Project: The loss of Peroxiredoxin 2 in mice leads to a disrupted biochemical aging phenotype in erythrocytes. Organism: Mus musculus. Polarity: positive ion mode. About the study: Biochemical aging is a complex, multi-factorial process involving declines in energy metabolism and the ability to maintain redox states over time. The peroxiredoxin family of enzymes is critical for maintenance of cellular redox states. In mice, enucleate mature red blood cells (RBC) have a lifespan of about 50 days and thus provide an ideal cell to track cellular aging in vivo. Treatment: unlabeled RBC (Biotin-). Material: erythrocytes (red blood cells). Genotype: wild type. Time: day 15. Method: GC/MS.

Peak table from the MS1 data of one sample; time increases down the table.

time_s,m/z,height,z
379,301.2,6.0e4,-
379,206.5,2.1e5,-
379,191.2,1.3e5,-
379,281.1,1.2e5,-
379,58.1,6.4e4,-
379,262.7,6.4e4,-
380,221.2,1.1e5,-
380,114.1,1.1e5,-
380,190.2,8.6e4,-
380,300.2,7.5e4,-
380,149.1,7.4e4,-
380,193.2,7.2e4,-
380,222.1,6.1e4,-
380,189.2,1.6e5,-
380,188.1,1.2e5,-
380,220.9,1.1e5,-
380,132.8,8.2e4,-
381,58.2,7.5e4,-
381,191.9,7.3e4,-
382,206.3,1.2e5,-
382,169.1,1.1e5,-
382,57.1,6.6e4,-
382,283.0,6.7e4,-
383,280.8,6.0e4,-
383,146.3,8.4e4,-
384,192.2,7.1e4,-
385,316.0,2.6e5,1
385,151.2,2.0e5,1
385,168.1,1.1e5,-
385,266.2,1.1e5,-
385,174.1,1.1e5,-
385,267.1,7.2e4,-
385,155.1,7.0e4,-
385,179.2,6.6e4,-
385,119.4,6.5e4,-
385,100.1,1.1e5,-
385,145.9,6.9e4,-
385,205.3,6.1e4,-
386,140.3,9.8e4,-
386,75.1,2.6e5,-
386,141.2,2.0e5,-
386,74.1,1.8e5,-
386,59.1,1.0e5,-
386,66.0,8.4e4,-
386,131.1,6.4e4,-
386,71.3,6.2e4,-
386,281.2,1.1e5,-
387,83.8,9.0e4,-
387,54.2,1.8e5,-
387,96.1,1.7e5,-
387,111.3,1.5e5,-
387,209.2,1.5e5,-
387,110.2,1.4e5,-
387,58.2,1.0e5,-
387,67.0,8.2e4,-
387,83.1,7.7e4,-
387,97.1,7.6e4,-
387,193.1,7.5e4,-
387,195.3,7.4e4,-
387,152.2,6.3e4,-
388,70.1,2.3e5,-
388,68.1,2.3e5,-
388,84.1,2.3e5,-
388,82.1,1.7e5,-
388,57.2,1.1e5,-
388,429.1,1.0e5,-
388,55.1,8.9e4,-
388,194.8,8.6e4,-
388,223.1,8.5e4,-
388,99.2,7.0e4,-
388,167.2,6.6e4,-
388,325.2,8.2e4,1
388,205.1,6.8e4,-
388,76.2,9.4e4,-
388,206.3,8.8e4,-
389,131.1,7.7e4,-
390,188.1,7.2e4,-
390,146.7,2.6e5,-
390,133.1,1.2e5,-
390,248.2,1.0e5,-
390,71.6,7.7e4,-
390,173.6,1.5e5,-
390,86.1,1.3e5,-
390,59.1,1.1e5,-
390,175.1,1.1e5,-
390,100.0,7.4e4,-
390,95.8,6.0e4,-
391,149.2,8.6e4,-
392,299.4,6.7e4,-
392,133.0,7.8e4,-
392,145.5,6.9e4,-
392,267.2,1.8e5,1
392,69.0,1.6e5,-
392,97.1,1.2e5,-
392,139.9,8.3e4,-
392,143.2,6.0e4,-
393,213.2,1.7e5,-
393,56.1,1.3e5,-
393,283.2,1.2e5,1
393,67.9,9.4e4,-
